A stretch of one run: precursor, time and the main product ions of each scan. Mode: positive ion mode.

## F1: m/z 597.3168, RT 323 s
[
1. 125.0928|35
2. 135.0763|19
3. 171.0997|31
4. 183.0921|26
5. 211.0876|72
6. 221.1412|16
7. 227.1247|64
8. 345.1973|15
9. 351.2111|13
10. 385.1284|18
11. 387.2310|23
12. 409.2139|253
13. 410.2148|63
14. 437.2076|108
15. 438.2144|25
16. 439.2260|27
17. 594.3381|23
18. 595.2438|17
19. 595.3383|315
20. 597.3174|999
]

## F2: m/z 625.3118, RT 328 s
[
1. 437.2075|42
2. 477.9828|44
3. 539.9999|113
4. 558.0089|43
5. 622.0208|999
6. 623.0236|284
7. 625.3110|121
]

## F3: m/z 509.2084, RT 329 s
[
1. 89.0585|62
2. 107.0807|53
3. 109.0973|53
4. 125.0924|66
5. 127.1062|61
6. 135.1124|98
7. 160.0998|52
8. 191.1321|56
9. 305.0922|52
10. 345.1592|61
11. 506.3027|61
12. 507.2841|170
13. 507.3309|120
14. 509.2091|999
]

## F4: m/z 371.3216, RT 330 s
[
1. 268.2581|999
2. 269.2614|185
3. 369.2568|69
]

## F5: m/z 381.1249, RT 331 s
[
1. 105.0286|32
2. 117.0667|23
3. 119.0822|30
4. 148.1158|32
5. 149.0576|23
6. 243.0986|39
7. 259.0898|113
8. 379.2005|61
9. 379.2365|62
10. 381.1234|999
]

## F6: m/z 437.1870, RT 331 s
[
1. 121.0341|138
2. 139.0484|36
3. 141.0876|30
4. 141.1232|30
5. 149.0561|37
6. 239.1245|38
7. 275.1489|62
8. 303.1178|31
9. 347.1158|60
10. 351.1732|32
11. 365.1253|37
12. 366.1287|36
13. 383.1335|28
14. 417.2650|93
15. 434.2892|41
16. 435.2672|306
17. 437.1872|999
]

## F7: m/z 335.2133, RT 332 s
[
1. 121.0978|53
2. 333.1965|157
3. 335.2133|999
]

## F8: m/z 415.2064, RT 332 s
[
1. 79.0521|110
2. 107.0806|236
3. 119.0818|984
4. 120.0862|148
5. 135.0734|132
6. 136.0768|140
7. 158.9735|220
8. 223.1494|101
9. 275.1508|100
10. 277.1758|163
11. 317.2013|88
12. 331.1349|150
13. 333.1387|108
14. 367.1548|89
15. 413.2802|999
]

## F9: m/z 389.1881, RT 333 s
[
1. 105.0323|54
2. 119.0828|42
3. 136.9184|506
4. 138.9163|50
5. 149.0207|115
6. 150.0257|39
7. 154.9272|333
8. 172.9373|153
9. 190.9496|75
10. 207.0607|49
11. 233.0726|401
12. 237.0737|43
13. 239.1263|174
14. 257.1373|119
15. 258.1438|42
16. 261.1739|37
17. 273.1015|37
18. 275.1480|126
19. 276.1559|44
20. 293.1587|80
21. 305.1025|186
22. 323.1147|195
23. 336.2868|40
24. 341.1253|137
25. 342.1286|39
26. 347.1134|63
27. 365.1243|84
28. 389.1885|999
]

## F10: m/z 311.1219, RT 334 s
[
1. 79.0516|135
2. 81.0663|198
3. 83.0821|161
4. 91.0515|169
5. 93.0661|164
6. 95.0831|288
7. 105.0314|107
8. 105.0674|180
9. 107.0823|217
10. 109.0986|113
11. 119.0830|97
12. 121.1004|113
13. 123.0735|82
14. 123.1139|87
15. 127.1078|111
16. 133.0990|144
17. 135.0786|137
18. 140.9108|91
19. 142.9353|999
20. 147.1146|309
21. 149.0571|162
22. 165.1242|156
23. 179.1388|474
24. 195.1350|145
25. 249.2139|116
26. 277.2101|205
27. 295.2215|240
28. 311.1245|256
]

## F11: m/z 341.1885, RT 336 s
[
1. 105.0308|145
2. 137.0901|60
3. 163.0708|123
4. 269.1296|187
5. 341.1870|999
]

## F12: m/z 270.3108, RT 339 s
[
1. 85.1011|35
2. 121.0959|46
3. 133.0985|34
4. 149.0921|35
5. 158.1853|79
6. 186.2176|757
7. 187.2200|71
8. 270.3106|999
]

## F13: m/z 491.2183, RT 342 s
[
1. 105.0301|451
2. 149.0556|718
3. 150.0591|77
4. 160.9872|116
5. 178.9972|92
6. 197.0078|62
7. 249.0385|76
8. 267.0485|80
9. 285.0590|40
10. 334.0902|999
11. 335.0928|114
12. 371.0742|188
13. 372.0785|40
14. 389.0853|58
15. 475.0997|487
16. 476.1025|148
]

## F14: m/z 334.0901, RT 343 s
[
1. 105.0300|775
2. 106.0337|68
3. 149.0556|999
4. 150.0592|103
5. 160.9870|379
6. 178.9973|300
7. 197.0075|181
8. 215.0186|89
9. 249.0390|54
10. 267.0494|46
]

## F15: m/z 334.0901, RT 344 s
[
1. 105.0300|761
2. 106.0335|65
3. 149.0557|999
4. 150.0587|106
5. 160.9868|398
6. 178.9972|289
7. 197.0079|205
8. 215.0175|88
9. 249.0388|58
10. 267.0488|42
]

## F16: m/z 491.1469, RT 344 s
[
1. 105.0301|560
2. 106.0335|47
3. 149.0557|859
4. 150.0591|88
5. 160.9871|155
6. 178.9974|108
7. 197.0081|83
8. 215.0182|40
9. 249.0382|95
10. 267.0490|93
11. 285.0597|45
12. 334.0901|999
13. 335.0926|116
14. 371.0744|218
15. 372.0783|45
16. 389.0842|65
17. 475.0999|529
18. 476.1039|151
]

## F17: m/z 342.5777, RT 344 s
[
1. 77.0356|45
2. 105.0301|999
3. 106.0330|104
4. 149.0555|832
5. 150.0589|77
6. 176.9952|77
7. 182.9695|71
8. 194.9700|145
9. 196.9498|47
10. 204.9658|92
11. 212.9796|130
12. 220.9844|167
13. 238.9953|123
14. 265.0089|179
15. 266.0120|43
16. 283.0197|140
]

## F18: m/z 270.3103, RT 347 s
[
1. 102.1251|34
2. 184.2003|26
3. 186.2172|335
4. 187.2216|40
5. 270.3104|999
]

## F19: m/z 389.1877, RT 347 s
[
1. 125.0933|109
2. 149.0554|70
3. 171.0990|40
4. 178.9983|43
5. 189.1080|40
6. 201.1436|76
7. 227.1204|56
8. 233.0732|999
9. 234.0763|111
10. 245.1301|51
11. 389.1860|747
]

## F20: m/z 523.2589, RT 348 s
[
1. 105.0294|236
2. 134.9809|63
3. 145.0019|56
4. 149.0559|814
5. 152.9881|72
6. 157.0789|51
7. 162.9751|101
8. 180.9855|600
9. 181.9896|70
10. 184.0684|887
11. 185.0719|65
12. 216.9864|275
13. 219.0025|64
14. 234.9954|433
15. 237.0488|65
16. 244.9806|313
17. 245.9844|61
18. 251.0660|212
19. 252.0695|63
20. 262.9900|999
21. 263.9912|73
22. 305.0922|102
23. 319.0493|95
24. 357.1308|59
25. 371.0741|137
26. 520.3307|78
27. 521.2910|72
28. 521.3252|84
]

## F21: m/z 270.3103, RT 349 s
[
1. 102.1243|29
2. 184.2014|17
3. 186.2173|329
4. 187.2197|45
5. 270.3101|999
]

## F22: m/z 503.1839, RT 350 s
[
1. 105.0303|134
2. 149.0556|999
3. 150.0587|102
4. 193.0811|42
]

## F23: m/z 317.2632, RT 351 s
[
1. 81.0672|97
2. 83.0826|40
3. 95.0820|143
4. 97.0978|43
5. 105.0303|489
6. 109.0977|100
7. 123.1132|60
8. 133.0976|57
9. 149.0557|999
10. 150.0594|117
11. 161.1285|50
]

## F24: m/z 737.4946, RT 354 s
[
1. 337.1013|8
2. 614.2623|5
3. 674.2898|10
4. 734.3081|35
5. 735.3182|11
6. 735.4263|7
7. 737.4944|999
]

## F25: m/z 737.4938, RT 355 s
[
1. 133.0819|6
2. 243.1314|6
3. 265.2440|7
4. 326.2645|6
5. 337.0998|11
6. 421.1522|7
7. 423.1762|5
8. 423.2254|6
9. 674.2923|13
10. 734.3098|16
11. 734.4288|6
12. 735.3196|7
13. 735.4786|38
14. 737.4937|999
]

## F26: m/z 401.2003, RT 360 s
[
1. 149.0574|41
2. 178.9977|35
3. 271.0658|63
4. 289.0766|59
5. 296.2895|607
6. 297.2930|193
7. 345.1392|346
8. 346.1439|72
9. 401.2000|999
]

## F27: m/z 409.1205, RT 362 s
[
1. 109.0984|67
2. 143.0821|54
3. 157.0962|99
4. 163.0683|59
5. 393.3458|55
6. 405.1543|136
7. 407.1425|139
8. 409.1180|999
]

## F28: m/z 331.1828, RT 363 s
[
1. 91.0513|62
2. 105.0300|251
3. 119.0456|743
4. 120.0516|51
5. 149.0557|808
6. 150.0568|58
7. 163.0714|999
8. 164.0743|183
9. 331.1824|85
]

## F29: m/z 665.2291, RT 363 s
[
1. 337.1001|226
2. 351.1151|267
3. 352.1179|57
4. 357.1418|139
5. 663.4218|999
]

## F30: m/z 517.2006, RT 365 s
[
1. 105.0298|112
2. 149.0559|999
3. 150.0590|100
4. 193.0820|46
]

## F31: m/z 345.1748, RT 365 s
[
1. 105.0287|67
2. 163.0707|45
3. 215.0401|133
4. 233.0497|141
5. 289.1124|517
6. 290.1195|58
7. 345.1745|999
]

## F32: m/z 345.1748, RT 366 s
[
1. 105.0296|110
2. 158.9787|54
3. 163.0722|81
4. 176.9899|28
5. 215.0387|97
6. 233.0508|59
7. 234.0489|19
8. 289.1122|470
9. 290.1134|70
10. 345.1739|999
]

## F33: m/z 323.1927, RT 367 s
[
1. 105.0302|76
2. 109.0016|131
3. 136.9961|999
4. 155.0059|115
5. 211.0668|50
6. 321.1607|67
]

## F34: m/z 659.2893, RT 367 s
[
1. 289.1096|62
2. 307.0906|52
3. 337.0999|563
4. 337.2316|55
5. 338.1034|91
6. 345.1742|999
7. 346.1780|183
8. 347.1789|42
9. 365.1286|46
10. 656.4087|60
11. 657.3481|59
12. 657.4203|50
]

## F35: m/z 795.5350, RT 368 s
[
1. 337.1016|10
2. 792.4578|7
3. 792.9568|10
4. 793.4578|10
5. 795.5361|999
]

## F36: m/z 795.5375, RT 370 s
[
1. 407.1777|7
2. 408.1841|9
3. 792.4638|21
4. 792.9562|11
5. 793.4163|9
6. 793.4619|9
7. 795.5361|999
]

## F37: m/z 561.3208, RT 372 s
[
1. 133.0888|102
2. 155.1032|70
3. 177.1055|73
4. 193.1151|83
5. 227.1261|72
6. 249.1428|63
7. 259.1270|95
8. 315.1908|57
9. 317.2028|63
10. 345.1969|607
11. 346.2018|103
12. 347.2161|90
13. 359.2141|138
14. 365.1338|75
15. 377.1761|59
16. 381.1582|57
17. 387.2113|115
18. 403.2428|83
19. 419.2371|95
20. 421.2423|88
21. 445.2552|107
22. 447.2730|106
23. 503.2856|69
24. 504.2877|81
25. 558.3477|86
26. 559.3159|420
27. 559.3679|266
28. 561.3256|999
]

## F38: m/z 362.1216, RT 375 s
[
1. 77.0374|54
2. 105.0302|999
3. 160.9869|106
4. 163.0708|459
5. 164.0770|69
6. 178.9976|114
7. 197.0068|129
8. 209.0580|53
9. 215.0169|88
10. 222.9691|66
11. 305.1404|52
]

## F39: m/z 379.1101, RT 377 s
[
1. 105.0301|774
2. 163.0714|999
3. 164.0743|114
]

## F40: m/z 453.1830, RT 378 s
[
1. 119.0854|6
2. 125.0918|7
3. 136.9180|87
4. 149.0582|17
5. 154.9272|40
6. 155.0701|7
7. 172.9385|24
8. 190.9485|12
9. 215.1096|6
10. 273.1060|6
11. 273.1780|6
12. 291.1146|15
13. 331.1465|35
14. 332.1490|8
15. 333.1359|44
16. 351.1425|23
17. 365.1330|6
18. 369.1555|56
19. 370.1599|6
20. 371.1530|12
21. 385.1551|6
22. 387.1676|17
23. 412.1877|7
24. 419.1692|9
25. 430.1979|15
26. 437.1834|6
27. 451.2596|9
28. 453.1824|999
]

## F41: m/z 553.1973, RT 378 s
[
1. 105.0301|24
2. 106.0463|72
3. 124.0779|9
4. 133.0839|10
5. 149.0557|164
6. 150.0583|7
7. 193.0809|9
8. 221.0747|8
9. 233.0743|7
10. 333.0895|84
11. 334.0928|15
12. 342.2953|7
13. 370.2859|8
14. 388.3034|28
15. 389.3038|13
16. 431.1638|18
17. 493.2361|10
18. 550.3178|20
19. 550.3740|7
20. 550.8131|12
21. 550.9839|7
22. 551.3123|54
23. 551.5610|24
24. 551.6478|30
25. 553.1981|999
]

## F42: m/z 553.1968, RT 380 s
[
1. 106.0465|54
2. 149.0550|26
3. 233.0745|28
4. 333.0881|314
5. 334.0917|50
6. 431.1586|20
7. 550.3174|17
8. 551.3120|101
9. 551.5612|31
10. 551.6485|58
11. 553.1959|999
]

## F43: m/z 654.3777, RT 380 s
[
1. 73.0258|8
2. 85.0985|11
3. 89.0566|18
4. 121.0609|14
5. 124.0778|19
6. 133.0815|56
7. 135.0772|9
8. 146.0905|12
9. 163.0704|15
10. 165.0868|16
11. 166.0861|16
12. 177.1077|29
13. 184.0683|35
14. 221.1320|11
15. 247.1992|18
16. 291.2242|8
17. 317.2050|13
18. 331.1692|8
19. 335.1615|8
20. 339.1506|10
21. 365.1300|63
22. 407.1978|15
23. 451.2223|23
24. 495.2484|16
25. 652.0324|61
26. 652.3672|76
27. 652.6989|28
28. 654.3751|999
]

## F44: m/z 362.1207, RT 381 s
[
1. 105.0301|999
2. 106.0328|73
3. 160.9863|244
4. 163.0711|506
5. 164.0734|47
6. 178.9972|239
7. 197.0068|140
8. 215.0184|74
9. 243.0944|90
]

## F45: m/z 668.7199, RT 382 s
[
1. 105.0292|15
2. 121.0612|19
3. 133.0825|67
4. 144.0726|18
5. 146.0893|16
6. 163.0709|45
7. 165.0864|12
8. 177.1075|28
9. 247.2005|20
10. 291.2288|11
11. 310.3056|24
12. 327.2454|57
13. 328.2504|18
14. 343.1494|10
15. 362.1208|11
16. 365.1311|22
17. 393.1992|10
18. 407.1965|18
19. 451.2212|23
20. 495.2508|21
21. 503.1301|11
22. 625.0237|23
23. 665.3956|10
24. 666.4067|37
25. 666.7085|75
26. 666.9113|34
27. 667.0454|91
28. 668.7147|999
]

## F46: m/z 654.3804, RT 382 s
[
1. 80.0511|9
2. 87.0404|9
3. 89.0574|21
4. 102.0640|19
5. 105.0285|10
6. 121.0623|17
7. 124.0770|14
8. 133.0815|55
9. 144.0719|27
10. 147.0764|11
11. 163.0702|25
12. 165.0863|13
13. 166.0868|12
14. 177.1084|15
15. 184.0669|10
16. 221.1307|9
17. 247.2019|15
18. 291.2263|21
19. 309.1720|11
20. 327.1790|8
21. 365.1301|59
22. 407.1932|14
23. 451.2257|18
24. 495.2527|14
25. 652.0340|74
26. 652.3680|73
27. 652.7029|51
28. 654.3749|999
]

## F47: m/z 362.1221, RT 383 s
[
1. 105.0303|999
2. 106.0341|62
3. 160.9874|258
4. 163.0715|478
5. 164.0750|51
6. 178.9978|201
7. 197.0082|146
8. 215.0193|69
9. 243.0946|110
]

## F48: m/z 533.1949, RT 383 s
[
1. 105.0303|865
2. 106.0333|67
3. 149.0562|83
4. 160.9874|123
5. 163.0716|999
6. 164.0748|114
7. 178.9977|107
8. 197.0085|73
9. 240.0860|41
10. 301.1039|192
11. 362.1221|398
12. 363.1246|52
13. 381.0962|337
14. 382.0993|76
15. 399.1066|329
16. 400.1100|79
17. 503.1322|791
18. 504.1351|254
19. 505.1384|49
20. 521.1441|149
21. 522.1466|45
]

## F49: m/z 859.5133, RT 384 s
[
1. 89.0576|11
2. 133.0830|31
3. 155.0967|6
4. 177.1099|13
5. 221.1330|6
6. 247.2023|9
7. 291.2281|10
8. 683.4019|7
9. 683.9070|6
10. 855.5908|6
11. 856.5051|19
12. 857.0085|23
13. 857.5098|14
14. 858.0085|6
15. 859.5117|999
]

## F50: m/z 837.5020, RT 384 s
[
1. 89.0574|15
2. 102.0653|7
3. 121.0622|6
4. 124.0779|10
5. 133.0834|34
6. 146.0913|6
7. 155.0957|6
8. 165.0872|5
9. 177.1091|20
10. 221.1357|8
11. 247.2025|14
12. 291.2290|17
13. 365.1320|6
14. 661.3940|5
15. 834.4894|21
16. 834.9930|26
17. 835.4913|15
18. 835.9919|5
19. 837.4990|999
]

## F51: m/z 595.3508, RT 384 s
[
1. 73.0273|21
2. 80.0522|19
3. 89.0578|63
4. 102.0659|34
5. 105.0307|16
6. 121.0625|67
7. 124.0779|34
8. 133.0829|114
9. 144.0719|16
10. 146.0915|23
11. 147.0777|29
12. 149.0941|20
13. 163.0725|57
14. 165.0882|22
15. 166.0874|25
16. 177.1098|38
17. 247.2042|45
18. 271.1506|18
19. 291.2299|33
20. 363.1750|16
21. 407.1996|36
22. 451.2294|32
23. 495.2542|25
24. 592.4105|31
25. 593.3397|217
26. 593.4161|17
27. 593.6750|202
28. 595.3461|999
]

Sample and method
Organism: Homo sapiens
Acquired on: maXis
Preparation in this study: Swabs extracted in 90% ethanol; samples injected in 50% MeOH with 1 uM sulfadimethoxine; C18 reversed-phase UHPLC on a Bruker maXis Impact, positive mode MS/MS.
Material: rectal swab
Method: C18 RP-UHPLC, positive, Bruker maXis Impact
Clinical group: pregnant
Treatment: after probiotic supplement
Study: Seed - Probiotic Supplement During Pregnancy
